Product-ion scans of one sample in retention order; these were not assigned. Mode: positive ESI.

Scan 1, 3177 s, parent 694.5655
-----
{183.990, 100%}
{184.973, 33%}
{186.001, 13%}
-----

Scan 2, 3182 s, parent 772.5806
-----
{184.036, 100%}
{492.581, 8%}
{506.437, 5%}
{522.439, 5%}
{631.576, 15%}
{712.618, 10%}
{729.617, 59%}
{730.332, 8%}
{754.636, 10%}
{772.586, 25%}
-----

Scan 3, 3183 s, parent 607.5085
-----
{249.138, 10%}
{261.224, 8%}
{265.206, 21%}
{266.298, 24%}
{267.306, 28%}
{268.318, 8%}
{279.235, 100%}
{533.609, 13%}
{551.368, 52%}
{589.533, 25%}
-----

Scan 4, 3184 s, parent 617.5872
-----
{225.179, 53%}
{279.306, 36%}
{281.225, 98%}
{289.188, 33%}
{307.297, 45%}
{309.369, 69%}
{335.329, 32%}
{341.354, 71%}
{347.211, 35%}
{599.602, 100%}
-----

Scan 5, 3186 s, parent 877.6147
-----
{476.425, 9%}
{692.579, 19%}
{817.627, 25%}
{818.708, 22%}
{821.625, 18%}
{833.615, 13%}
{834.547, 10%}
{845.469, 10%}
{859.930, 14%}
{877.604, 100%}
-----

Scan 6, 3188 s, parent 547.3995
-----
{305.192, 100%}
{323.272, 21%}
{421.352, 18%}
{434.697, 9%}
{435.413, 73%}
{449.294, 7%}
{459.773, 7%}
{469.453, 14%}
{528.811, 11%}
{529.561, 44%}
-----

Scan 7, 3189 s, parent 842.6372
-----
{184.019, 93%}
{478.506, 16%}
{572.810, 13%}
{657.656, 100%}
{659.570, 14%}
{755.647, 15%}
{783.061, 29%}
{783.732, 65%}
{810.698, 15%}
{824.741, 41%}
-----

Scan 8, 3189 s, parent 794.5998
-----
{183.955, 70%}
{184.980, 17%}
{185.961, 6%}
{611.583, 19%}
{653.618, 3%}
{735.496, 100%}
-----

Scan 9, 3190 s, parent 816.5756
-----
{183.958, 100%}
{306.993, 7%}
{307.949, 7%}
{462.347, 8%}
{464.427, 5%}
{506.296, 10%}
{550.446, 26%}
{718.721, 5%}
{756.597, 11%}
{757.610, 74%}
-----

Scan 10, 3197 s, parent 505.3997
-----
{155.186, 23%}
{224.188, 27%}
{319.289, 31%}
{336.101, 41%}
{351.305, 30%}
{359.145, 44%}
{379.285, 51%}
{445.401, 100%}
{463.559, 69%}
{469.398, 55%}
-----

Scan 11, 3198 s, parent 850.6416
-----
{131.969, 4%}
{146.981, 8%}
{184.073, 100%}
{189.158, 5%}
{262.050, 16%}
{643.929, 4%}
{665.457, 10%}
{752.572, 29%}
{850.649, 9%}
-----

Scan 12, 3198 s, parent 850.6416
-----
{553.200, 14%}
{566.396, 25%}
{568.234, 18%}
{665.622, 19%}
{667.621, 41%}
{752.742, 54%}
{763.525, 46%}
{766.663, 15%}
{790.465, 21%}
{791.645, 100%}
-----

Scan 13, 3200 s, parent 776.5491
-----
{93.070, 4%}
{95.086, 4%}
{184.073, 100%}
{185.077, 15%}
{186.077, 10%}
{292.299, 4%}
{385.274, 9%}
{386.277, 18%}
{387.280, 11%}
{391.279, 5%}
-----

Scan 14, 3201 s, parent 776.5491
-----
{184.046, 31%}
{385.237, 10%}
{386.364, 11%}
{387.318, 16%}
{390.303, 57%}
{391.301, 100%}
{392.226, 54%}
{392.916, 10%}
{464.536, 8%}
{758.699, 41%}
-----

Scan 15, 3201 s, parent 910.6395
-----
{184.008, 33%}
{464.402, 46%}
{506.413, 24%}
{628.557, 19%}
{650.606, 22%}
{813.319, 48%}
{850.556, 100%}
{851.744, 40%}
{892.575, 23%}
{902.189, 41%}
-----

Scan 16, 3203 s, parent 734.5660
-----
{183.999, 100%}
{184.975, 14%}
{186.088, 4%}
{611.571, 32%}
{674.581, 6%}
{691.699, 3%}
{715.806, 3%}
{716.554, 6%}
{717.540, 3%}
-----

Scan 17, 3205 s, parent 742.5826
-----
{184.019, 100%}
{445.287, 5%}
{460.206, 8%}
{461.365, 7%}
{536.675, 6%}
{601.746, 8%}
{682.661, 26%}
{683.696, 22%}
{698.668, 6%}
{733.249, 5%}
-----

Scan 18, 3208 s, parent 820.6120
-----
{183.953, 100%}
{185.006, 27%}
{186.009, 8%}
{637.497, 16%}
{733.528, 3%}
{761.610, 7%}
{802.710, 3%}
{803.771, 2%}
-----

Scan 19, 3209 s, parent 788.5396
-----
{185.842, 3%}
{503.341, 6%}
{504.235, 6%}
{505.253, 4%}
{690.550, 5%}
{705.439, 3%}
{729.596, 100%}
{730.457, 4%}
{745.628, 7%}
{770.588, 3%}
-----

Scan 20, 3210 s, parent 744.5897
-----
{183.960, 100%}
{184.966, 9%}
{504.438, 2%}
{602.591, 2%}
{603.544, 14%}
{684.625, 11%}
{685.520, 4%}
{744.590, 5%}
-----

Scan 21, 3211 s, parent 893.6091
-----
{504.446, 17%}
{608.279, 15%}
{710.631, 14%}
{795.767, 15%}
{808.696, 17%}
{833.541, 69%}
{834.838, 15%}
{836.913, 28%}
{837.668, 100%}
{875.459, 34%}
-----

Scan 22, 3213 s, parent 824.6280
-----
{183.990, 47%}
{457.531, 14%}
{530.779, 19%}
{588.388, 13%}
{595.637, 19%}
{640.487, 16%}
{641.717, 16%}
{726.639, 29%}
{765.670, 100%}
{766.480, 17%}
-----

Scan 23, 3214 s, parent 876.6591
-----
{99.972, 6%}
{128.152, 5%}
{146.982, 16%}
{184.073, 100%}
{407.047, 5%}
{420.363, 5%}
{774.324, 5%}
{789.429, 7%}
{817.659, 6%}
{820.637, 5%}
-----

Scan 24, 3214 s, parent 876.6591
-----
{592.305, 94%}
{605.902, 27%}
{691.738, 74%}
{693.632, 28%}
{714.637, 34%}
{789.537, 100%}
{794.727, 57%}
{817.668, 88%}
{858.866, 47%}
{859.756, 52%}
-----

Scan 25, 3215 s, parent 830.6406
-----
{184.008, 100%}
{248.180, 13%}
{347.238, 11%}
{533.313, 13%}
{548.281, 10%}
{565.176, 10%}
{647.541, 50%}
{648.681, 14%}
{771.451, 93%}
{812.853, 10%}
-----

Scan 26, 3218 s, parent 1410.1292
-----
{692.621, 98%}
{693.631, 14%}
{706.704, 17%}
{716.833, 6%}
{717.650, 12%}
{718.614, 100%}
{732.703, 19%}
{875.718, 8%}
{901.668, 10%}
{1350.876, 6%}
-----

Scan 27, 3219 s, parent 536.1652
-----
{149.045, 63%}
{167.055, 13%}
{221.084, 14%}
{223.063, 12%}
{281.051, 86%}
{299.061, 100%}
{341.017, 12%}
{344.976, 25%}
{359.028, 16%}
{415.036, 51%}
-----

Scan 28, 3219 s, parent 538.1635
-----
{149.045, 100%}
{151.041, 27%}
{281.051, 77%}
{282.051, 31%}
{283.048, 80%}
{299.061, 86%}
{300.062, 44%}
{301.059, 98%}
{346.974, 30%}
{417.034, 94%}
-----

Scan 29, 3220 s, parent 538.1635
-----
{281.058, 8%}
{282.071, 4%}
{283.051, 11%}
{504.326, 2%}
{505.150, 34%}
{521.128, 100%}
-----

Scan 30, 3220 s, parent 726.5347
-----
{361.270, 18%}
{362.284, 32%}
{363.335, 20%}
{364.269, 81%}
{365.243, 100%}
{366.226, 55%}
{585.617, 3%}
{707.716, 5%}
{708.555, 32%}
-----

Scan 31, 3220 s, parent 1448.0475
-----
{361.355, 10%}
{364.320, 25%}
{716.657, 19%}
{718.587, 10%}
{724.512, 100%}
{732.696, 24%}
{746.533, 8%}
{758.723, 8%}
{899.770, 12%}
{946.813, 17%}
-----

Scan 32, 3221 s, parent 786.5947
-----
{184.060, 100%}
{185.084, 17%}
{367.262, 5%}
{423.376, 7%}
{472.205, 7%}
{503.256, 13%}
{583.657, 5%}
{645.484, 22%}
{648.374, 6%}
{663.270, 15%}
-----

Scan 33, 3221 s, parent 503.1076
-----
{149.045, 100%}
{167.055, 21%}
{221.084, 22%}
{281.051, 53%}
{299.061, 62%}
{326.966, 13%}
{341.017, 12%}
{344.976, 48%}
{359.028, 15%}
{415.036, 30%}
-----

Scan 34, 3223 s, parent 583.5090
-----
{189.147, 10%}
{203.187, 9%}
{255.206, 15%}
{269.243, 30%}
{279.275, 100%}
{381.464, 7%}
{491.513, 21%}
{509.574, 18%}
{564.784, 7%}
{565.653, 23%}
-----

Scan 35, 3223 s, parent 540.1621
-----
{149.045, 70%}
{151.041, 51%}
{283.048, 87%}
{284.049, 31%}
{285.045, 36%}
{299.061, 30%}
{301.059, 100%}
{302.059, 35%}
{303.056, 43%}
{419.032, 73%}
-----

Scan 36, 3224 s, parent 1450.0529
-----
{364.345, 25%}
{692.678, 44%}
{718.663, 82%}
{724.591, 44%}
{725.555, 100%}
{726.531, 68%}
{731.623, 26%}
{732.682, 59%}
{758.593, 40%}
{901.653, 38%}
-----

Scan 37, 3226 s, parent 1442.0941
-----
{576.654, 20%}
{707.604, 20%}
{717.922, 25%}
{718.794, 90%}
{719.651, 100%}
{721.760, 19%}
{722.663, 66%}
{732.649, 33%}
{736.000, 32%}
{931.919, 15%}
-----

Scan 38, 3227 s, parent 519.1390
-----
{149.045, 81%}
{167.055, 14%}
{221.085, 19%}
{281.051, 85%}
{299.061, 100%}
{326.965, 15%}
{341.017, 11%}
{344.976, 39%}
{359.027, 12%}
{415.033, 16%}
-----

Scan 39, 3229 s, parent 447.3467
-----
{99.139, 11%}
{141.079, 66%}
{149.032, 3%}
{289.095, 100%}
{307.158, 30%}
-----

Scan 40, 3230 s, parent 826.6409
-----
{183.960, 100%}
{502.178, 11%}
{570.598, 13%}
{572.130, 11%}
{627.761, 12%}
{641.981, 21%}
{643.609, 10%}
{748.367, 12%}
{767.681, 73%}
{808.577, 23%}
-----

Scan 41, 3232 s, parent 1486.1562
-----
{718.636, 89%}
{719.708, 9%}
{732.613, 13%}
{767.863, 9%}
{768.630, 100%}
{769.621, 9%}
{782.609, 15%}
{901.636, 8%}
{951.782, 8%}
{1427.179, 7%}
-----

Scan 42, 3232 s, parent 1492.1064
-----
{718.768, 93%}
{719.710, 93%}
{720.640, 100%}
{734.649, 37%}
{768.711, 72%}
{769.589, 98%}
{772.710, 53%}
{773.633, 79%}
{774.672, 97%}
{1133.745, 36%}
-----

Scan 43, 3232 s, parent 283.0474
-----
{134.074, 1%}
{205.009, 1%}
{232.953, 1%}
{250.980, 1%}
{254.962, 1%}
{266.020, 4%}
{267.016, 14%}
{268.013, 1%}
{268.995, 3%}
{283.048, 100%}
-----

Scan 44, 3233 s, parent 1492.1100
-----
{718.648, 81%}
{719.605, 100%}
{720.709, 24%}
{733.663, 15%}
{734.631, 18%}
{758.716, 20%}
{768.642, 36%}
{772.711, 56%}
{773.685, 78%}
{774.730, 33%}
-----

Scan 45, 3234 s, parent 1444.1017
-----
{718.782, 98%}
{719.690, 93%}
{720.728, 100%}
{725.618, 16%}
{736.543, 21%}
{744.881, 17%}
{769.862, 16%}
{1384.265, 34%}
{1392.087, 16%}
{1425.565, 30%}
-----

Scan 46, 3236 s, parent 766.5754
-----
{184.024, 100%}
{480.437, 4%}
{526.396, 12%}
{625.578, 35%}
{668.560, 38%}
{706.549, 6%}
{707.567, 60%}
-----

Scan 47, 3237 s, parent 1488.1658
-----
{718.657, 72%}
{719.653, 82%}
{720.648, 19%}
{732.740, 11%}
{733.664, 13%}
{768.655, 79%}
{769.682, 100%}
{770.638, 26%}
{782.665, 12%}
{783.646, 14%}
-----

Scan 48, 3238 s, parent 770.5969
-----
{183.994, 100%}
{184.996, 25%}
{186.008, 11%}
-----

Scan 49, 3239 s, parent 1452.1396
-----
{692.641, 8%}
{718.611, 100%}
{719.639, 4%}
{732.631, 14%}
{733.755, 4%}
{734.629, 61%}
{748.630, 14%}
{760.674, 5%}
{917.735, 10%}
{1393.125, 5%}
-----

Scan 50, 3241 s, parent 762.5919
-----
{184.019, 100%}
{185.016, 25%}
{185.970, 13%}
{378.230, 2%}
{719.514, 4%}
-----

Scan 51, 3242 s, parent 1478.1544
-----
{718.615, 100%}
{719.584, 6%}
{732.624, 10%}
{734.586, 14%}
{744.629, 17%}
{760.606, 66%}
{761.576, 4%}
{774.635, 13%}
{943.619, 11%}
{1419.240, 6%}
-----

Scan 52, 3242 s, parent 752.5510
-----
{364.262, 64%}
{365.249, 62%}
{387.353, 24%}
{388.291, 43%}
{390.252, 64%}
{391.248, 100%}
{392.233, 34%}
{693.519, 26%}
{733.606, 44%}
{734.586, 57%}
-----

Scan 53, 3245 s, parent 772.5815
-----
{184.031, 100%}
{185.021, 3%}
{186.060, 2%}
{386.323, 3%}
{412.383, 3%}
{631.626, 15%}
{649.578, 6%}
{713.605, 6%}
{729.554, 63%}
-----

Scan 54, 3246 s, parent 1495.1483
-----
{734.602, 95%}
{735.614, 34%}
{748.618, 15%}
{749.668, 6%}
{760.599, 100%}
{761.574, 38%}
{774.612, 16%}
{775.634, 6%}
{917.649, 6%}
{943.640, 5%}
-----

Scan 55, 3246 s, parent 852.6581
-----
{184.003, 26%}
{478.528, 24%}
{606.828, 12%}
{667.660, 16%}
{711.611, 12%}
{754.667, 54%}
{760.848, 13%}
{765.525, 26%}
{792.632, 27%}
{793.626, 100%}
-----

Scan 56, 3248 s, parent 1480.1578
-----
{718.647, 91%}
{719.616, 100%}
{720.604, 25%}
{732.638, 11%}
{733.589, 11%}
{760.609, 56%}
{761.595, 71%}
{762.593, 17%}
{775.689, 17%}
{944.768, 11%}
-----

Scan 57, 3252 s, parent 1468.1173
-----
{706.709, 15%}
{707.626, 24%}
{708.645, 4%}
{734.584, 100%}
{748.707, 13%}
{760.739, 16%}
{761.646, 14%}
{762.662, 10%}
{775.853, 4%}
{917.740, 8%}
-----

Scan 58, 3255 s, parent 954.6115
-----
{492.787, 4%}
{611.314, 27%}
{612.774, 100%}
{630.597, 41%}
{894.497, 7%}
{909.442, 16%}
{918.959, 10%}
{923.897, 14%}
{936.213, 23%}
{937.623, 15%}
-----

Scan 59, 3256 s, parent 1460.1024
-----
{692.715, 72%}
{718.555, 91%}
{732.543, 11%}
{740.668, 11%}
{742.171, 15%}
{742.777, 26%}
{744.530, 63%}
{756.872, 15%}
{768.652, 100%}
{951.808, 23%}
-----

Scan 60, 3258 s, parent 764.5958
-----
{125.000, 3%}
{146.982, 2%}
{184.073, 100%}
{185.077, 44%}
{186.077, 45%}
{187.081, 11%}
-----

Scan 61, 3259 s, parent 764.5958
-----
{183.976, 100%}
{185.014, 35%}
{186.004, 53%}
{187.052, 10%}
{624.724, 7%}
{666.526, 14%}
{667.606, 21%}
{705.471, 78%}
{706.741, 13%}
{746.929, 10%}
-----

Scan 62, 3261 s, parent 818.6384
-----
{184.007, 100%}
{506.482, 3%}
{633.781, 3%}
{634.501, 3%}
{635.605, 9%}
{673.428, 3%}
{758.875, 16%}
{759.581, 83%}
{800.532, 5%}
-----

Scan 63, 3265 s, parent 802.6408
-----
{184.044, 100%}
{185.010, 9%}
{313.272, 6%}
{478.324, 10%}
{518.115, 6%}
{531.864, 6%}
{548.609, 6%}
{704.731, 10%}
{714.807, 6%}
{743.617, 10%}
-----

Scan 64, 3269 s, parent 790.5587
-----
{146.981, 24%}
{184.073, 100%}
{185.076, 18%}
{186.077, 11%}
{585.520, 9%}
{605.544, 3%}
{607.504, 26%}
{692.470, 3%}
{726.153, 2%}
{731.496, 30%}
-----

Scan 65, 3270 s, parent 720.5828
-----
{184.030, 100%}
{185.032, 23%}
{186.112, 7%}
{579.596, 13%}
-----

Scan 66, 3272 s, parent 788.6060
-----
{184.050, 100%}
{184.988, 27%}
{186.089, 9%}
{505.510, 2%}
{647.659, 2%}
{729.643, 13%}
{745.558, 2%}
-----

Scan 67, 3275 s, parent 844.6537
-----
{184.106, 48%}
{464.381, 10%}
{504.493, 10%}
{659.726, 50%}
{661.663, 11%}
{703.843, 17%}
{746.663, 13%}
{784.379, 32%}
{785.543, 100%}
{826.669, 10%}
-----

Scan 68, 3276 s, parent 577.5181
-----
{149.058, 2%}
{237.167, 2%}
{239.222, 11%}
{265.245, 24%}
{303.330, 2%}
{321.316, 6%}
{503.499, 3%}
{504.571, 4%}
{559.876, 2%}
{577.525, 100%}
-----

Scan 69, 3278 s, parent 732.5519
-----
{184.041, 50%}
{266.326, 59%}
{268.338, 9%}
{292.343, 100%}
{294.250, 14%}
{464.392, 13%}
{467.070, 10%}
{587.569, 24%}
{608.612, 41%}
{634.767, 13%}
-----

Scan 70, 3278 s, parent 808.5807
-----
{146.982, 100%}
{184.073, 25%}
{265.252, 5%}
{467.253, 7%}
{504.344, 2%}
{603.534, 42%}
{625.516, 82%}
{749.508, 22%}
{808.582, 7%}
-----

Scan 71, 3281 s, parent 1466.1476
-----
{706.735, 100%}
{720.703, 9%}
{734.935, 9%}
{760.798, 41%}
{774.777, 18%}
{889.582, 14%}
{943.796, 8%}
{1087.011, 7%}
{1407.121, 13%}
{1449.391, 17%}
-----

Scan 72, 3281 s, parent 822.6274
-----
{125.000, 3%}
{184.073, 100%}
{185.077, 20%}
{186.077, 7%}
{639.440, 22%}
-----

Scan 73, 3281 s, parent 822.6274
-----
{184.019, 24%}
{185.030, 6%}
{186.021, 2%}
{566.408, 5%}
{639.489, 100%}
{724.819, 2%}
{763.470, 34%}
-----

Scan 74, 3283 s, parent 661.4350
-----
{95.086, 4%}
{109.101, 3%}
{493.249, 26%}
{549.312, 86%}
{605.375, 100%}
{661.437, 43%}
-----

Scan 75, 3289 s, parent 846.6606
-----
{392.281, 46%}
{563.360, 47%}
{564.264, 100%}
{589.615, 47%}
{605.663, 85%}
{649.767, 75%}
{759.645, 48%}
{764.407, 58%}
{775.836, 93%}
{787.903, 42%}
-----

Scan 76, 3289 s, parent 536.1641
-----
{149.045, 68%}
{167.055, 13%}
{221.084, 15%}
{223.063, 10%}
{281.051, 87%}
{299.062, 100%}
{341.017, 9%}
{344.976, 27%}
{359.028, 16%}
{415.037, 42%}
-----

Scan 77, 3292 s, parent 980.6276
-----
{319.326, 42%}
{517.177, 28%}
{694.118, 66%}
{720.308, 34%}
{857.086, 39%}
{860.647, 49%}
{920.791, 51%}
{937.640, 63%}
{961.581, 40%}
{963.735, 100%}
-----

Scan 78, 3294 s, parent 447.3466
-----
{141.144, 12%}
{144.001, 5%}
{148.995, 7%}
{209.220, 11%}
{279.278, 7%}
{289.161, 100%}
{307.206, 16%}
{431.110, 22%}
{434.858, 7%}
{439.332, 26%}
-----

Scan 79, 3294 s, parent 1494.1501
-----
{706.641, 20%}
{707.628, 16%}
{733.629, 17%}
{734.604, 92%}
{748.604, 10%}
{760.605, 100%}
{761.653, 14%}
{774.627, 12%}
{786.700, 12%}
{787.721, 15%}
-----

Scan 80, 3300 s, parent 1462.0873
-----
{577.553, 23%}
{603.535, 40%}
{693.688, 8%}
{718.616, 100%}
{732.581, 14%}
{744.586, 75%}
{745.700, 11%}
{758.666, 10%}
{770.723, 20%}
{1411.142, 8%}
-----

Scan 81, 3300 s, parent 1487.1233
-----
{603.605, 92%}
{718.572, 20%}
{719.564, 7%}
{743.639, 6%}
{744.631, 100%}
{768.706, 8%}
{769.685, 10%}
{770.647, 25%}
{782.742, 9%}
{927.756, 5%}
-----

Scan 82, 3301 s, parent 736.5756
-----
{342.155, 25%}
{501.429, 39%}
{553.714, 23%}
{610.559, 43%}
{611.738, 28%}
{612.579, 100%}
{613.703, 66%}
{640.653, 23%}
{648.547, 27%}
{732.270, 28%}
-----

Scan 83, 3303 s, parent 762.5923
-----
{184.010, 100%}
{185.016, 31%}
{186.015, 11%}
{378.332, 5%}
{385.247, 3%}
-----

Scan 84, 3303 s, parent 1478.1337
-----
{692.678, 19%}
{718.642, 100%}
{732.639, 13%}
{744.661, 6%}
{760.647, 74%}
{761.636, 5%}
{774.645, 16%}
{786.738, 15%}
{943.763, 9%}
{1419.248, 8%}
-----

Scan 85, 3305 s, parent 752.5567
-----
{495.451, 35%}
{611.795, 31%}
{626.260, 33%}
{627.072, 82%}
{627.811, 100%}
{628.662, 80%}
{693.413, 49%}
{724.431, 27%}
{735.857, 32%}
{745.353, 44%}
-----

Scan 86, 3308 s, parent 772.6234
-----
{183.987, 100%}
{185.003, 10%}
{186.088, 3%}
{481.026, 4%}
{489.269, 5%}
{507.029, 3%}
{589.456, 6%}
{631.483, 6%}
{729.592, 57%}
{736.590, 4%}
-----

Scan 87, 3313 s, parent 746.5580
-----
{184.030, 33%}
{185.002, 4%}
{603.555, 9%}
{604.621, 13%}
{605.590, 100%}
-----

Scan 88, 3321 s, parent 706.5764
-----
{184.077, 100%}
{266.239, 34%}
{366.211, 23%}
{399.949, 13%}
{562.312, 26%}
{583.489, 51%}
{608.565, 29%}
{618.726, 20%}
{645.537, 17%}
{650.579, 11%}
-----

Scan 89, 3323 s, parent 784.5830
-----
{184.044, 20%}
{184.998, 2%}
{503.026, 2%}
{600.832, 5%}
{601.640, 9%}
{660.717, 2%}
{724.641, 31%}
{725.709, 100%}
{766.654, 6%}
{780.516, 3%}
-----

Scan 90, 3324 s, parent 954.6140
-----
{264.273, 46%}
{366.318, 47%}
{611.687, 72%}
{612.708, 100%}
{614.800, 100%}
{630.799, 45%}
{791.713, 63%}
{792.802, 47%}
{895.567, 49%}
{899.830, 37%}
-----

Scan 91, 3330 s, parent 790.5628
-----
{120.966, 31%}
{164.008, 50%}
{184.073, 100%}
{185.077, 25%}
{186.077, 24%}
{187.081, 6%}
{341.305, 13%}
{627.533, 24%}
{649.516, 96%}
{747.493, 9%}
-----

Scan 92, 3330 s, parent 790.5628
-----
{183.981, 8%}
{185.049, 3%}
{185.999, 3%}
{605.595, 97%}
{649.555, 98%}
{667.616, 8%}
{731.517, 19%}
{747.551, 100%}
-----

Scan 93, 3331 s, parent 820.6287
-----
{184.013, 100%}
{637.645, 10%}
{757.886, 2%}
{761.570, 9%}
{762.771, 2%}
-----

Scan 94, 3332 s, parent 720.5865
-----
{184.089, 100%}
{186.045, 24%}
{226.116, 6%}
{281.313, 10%}
{339.345, 11%}
{401.233, 5%}
{482.716, 5%}
{532.312, 7%}
{622.615, 8%}
{702.325, 11%}
-----

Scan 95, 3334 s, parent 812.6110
-----
{183.998, 100%}
{185.045, 6%}
{207.943, 6%}
{528.297, 34%}
{605.512, 12%}
{632.733, 14%}
{714.540, 6%}
{753.782, 11%}
{794.312, 6%}
{794.924, 13%}
-----

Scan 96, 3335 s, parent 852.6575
-----
{125.001, 2%}
{146.981, 5%}
{184.073, 100%}
{229.144, 9%}
{283.263, 11%}
{311.294, 10%}
{667.470, 8%}
{669.460, 6%}
{754.565, 5%}
{793.598, 6%}
-----

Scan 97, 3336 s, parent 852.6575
-----
{511.317, 10%}
{570.302, 8%}
{667.454, 19%}
{668.518, 20%}
{669.538, 46%}
{670.612, 9%}
{765.411, 14%}
{793.663, 100%}
{794.640, 16%}
{835.716, 16%}
-----

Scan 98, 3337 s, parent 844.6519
-----
{184.032, 45%}
{464.325, 21%}
{520.481, 20%}
{659.741, 100%}
{662.799, 19%}
{703.611, 67%}
{784.697, 25%}
{785.705, 94%}
{786.584, 35%}
{826.852, 58%}
-----

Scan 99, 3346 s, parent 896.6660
-----
{207.976, 28%}
{464.385, 29%}
{689.829, 48%}
{711.537, 27%}
{809.752, 100%}
{811.940, 25%}
{836.663, 47%}
{837.700, 48%}
{838.417, 56%}
{879.078, 68%}
-----

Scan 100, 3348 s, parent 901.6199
-----
{184.073, 1%}
{264.268, 1%}
{739.569, 15%}
{740.572, 2%}
{901.622, 100%}
-----

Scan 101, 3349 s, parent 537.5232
-----
{95.086, 2%}
{281.295, 25%}
{282.279, 100%}
{299.305, 34%}
{537.528, 3%}
-----

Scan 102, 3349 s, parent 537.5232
-----
{125.025, 7%}
{225.256, 23%}
{226.104, 9%}
{263.191, 16%}
{278.941, 7%}
{281.306, 100%}
{299.260, 8%}
{387.283, 12%}
{435.279, 8%}
{460.280, 5%}
-----

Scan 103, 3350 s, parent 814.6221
-----
{183.970, 100%}
{185.041, 23%}
{186.009, 10%}
{504.087, 7%}
{505.374, 4%}
{629.743, 8%}
{673.623, 6%}
{755.593, 28%}
{756.381, 5%}
{796.771, 8%}
-----

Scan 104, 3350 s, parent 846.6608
-----
{183.991, 100%}
{564.393, 9%}
{661.691, 17%}
{663.625, 21%}
{705.730, 11%}
{759.551, 10%}
{786.875, 10%}
{787.575, 57%}
{800.879, 10%}
{828.932, 14%}
-----

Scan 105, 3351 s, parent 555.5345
-----
{204.244, 4%}
{313.289, 6%}
{471.675, 4%}
{478.444, 2%}
{499.388, 16%}
{525.450, 2%}
{537.546, 100%}
{538.462, 7%}
{546.923, 4%}
-----

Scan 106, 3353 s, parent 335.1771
-----
{205.054, 3%}
{223.067, 15%}
{243.277, 25%}
{271.229, 30%}
{277.135, 14%}
{279.164, 100%}
{280.313, 12%}
{283.338, 3%}
{305.245, 6%}
{323.879, 3%}
-----

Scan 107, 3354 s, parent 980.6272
-----
{538.513, 31%}
{605.763, 26%}
{727.692, 22%}
{817.769, 30%}
{834.777, 54%}
{893.778, 22%}
{917.846, 44%}
{936.455, 34%}
{943.947, 24%}
{962.304, 100%}
-----

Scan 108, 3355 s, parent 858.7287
-----
{184.030, 18%}
{295.234, 5%}
{478.376, 7%}
{505.369, 5%}
{667.329, 7%}
{673.679, 5%}
{675.621, 41%}
{676.383, 9%}
{799.586, 100%}
{800.600, 7%}
-----

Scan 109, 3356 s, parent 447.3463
-----
{141.097, 53%}
{149.070, 3%}
{179.193, 4%}
{289.198, 100%}
{307.154, 22%}
{373.756, 2%}
{403.374, 3%}
{405.349, 2%}
{429.427, 4%}
{430.297, 4%}
-----

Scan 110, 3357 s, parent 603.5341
-----
{265.295, 20%}
{267.290, 5%}
{319.387, 5%}
{321.397, 6%}
{339.328, 3%}
{349.364, 3%}
{547.514, 5%}
{585.611, 3%}
{601.247, 2%}
{603.530, 100%}
-----

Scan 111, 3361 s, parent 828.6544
-----
{184.043, 78%}
{317.080, 17%}
{544.358, 30%}
{664.349, 18%}
{767.549, 16%}
{769.589, 100%}
{773.311, 30%}
{801.408, 24%}
{802.399, 25%}
{810.847, 26%}
-----

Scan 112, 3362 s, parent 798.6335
-----
{183.972, 100%}
{185.030, 17%}
{186.098, 7%}
{591.636, 5%}
{613.550, 3%}
{615.659, 7%}
{657.478, 7%}
{738.525, 4%}
{739.523, 98%}
{755.523, 21%}
-----

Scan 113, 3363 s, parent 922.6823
-----
{401.946, 32%}
{432.049, 42%}
{469.121, 30%}
{579.678, 46%}
{666.363, 38%}
{739.708, 100%}
{782.711, 29%}
{827.801, 38%}
{862.522, 46%}
{913.001, 61%}
-----

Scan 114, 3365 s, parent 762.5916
-----
{184.033, 100%}
{185.000, 28%}
{186.000, 10%}
{577.619, 3%}
-----

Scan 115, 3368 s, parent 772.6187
-----
{183.990, 100%}
{185.020, 31%}
{186.044, 3%}
{713.645, 11%}
{729.682, 6%}
{760.268, 2%}
{772.616, 29%}
-----

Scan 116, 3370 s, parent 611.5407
-----
{255.252, 13%}
{277.154, 9%}
{279.246, 100%}
{283.242, 78%}
{284.259, 70%}
{311.323, 16%}
{355.203, 16%}
{356.082, 21%}
{555.375, 16%}
{593.529, 49%}
-----

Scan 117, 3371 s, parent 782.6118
-----
{125.000, 2%}
{146.982, 18%}
{184.073, 100%}
{577.518, 8%}
{599.500, 12%}
{723.492, 4%}
-----

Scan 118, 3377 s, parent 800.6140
-----
{184.003, 100%}
{462.445, 3%}
{518.377, 3%}
{532.415, 4%}
{602.725, 3%}
{659.556, 6%}
{677.710, 3%}
{741.583, 9%}
{757.637, 35%}
{782.772, 3%}
-----

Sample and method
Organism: Homo sapiens
Acquired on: LTQ Orbitrap Velos
Study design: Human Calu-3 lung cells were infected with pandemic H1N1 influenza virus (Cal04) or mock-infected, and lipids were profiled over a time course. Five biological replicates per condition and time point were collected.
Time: 0 h
Material: cultured lung cells, lipid extract
Strain: Calu-3
Method: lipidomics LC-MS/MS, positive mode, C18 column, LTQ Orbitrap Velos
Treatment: mock infection
Extract: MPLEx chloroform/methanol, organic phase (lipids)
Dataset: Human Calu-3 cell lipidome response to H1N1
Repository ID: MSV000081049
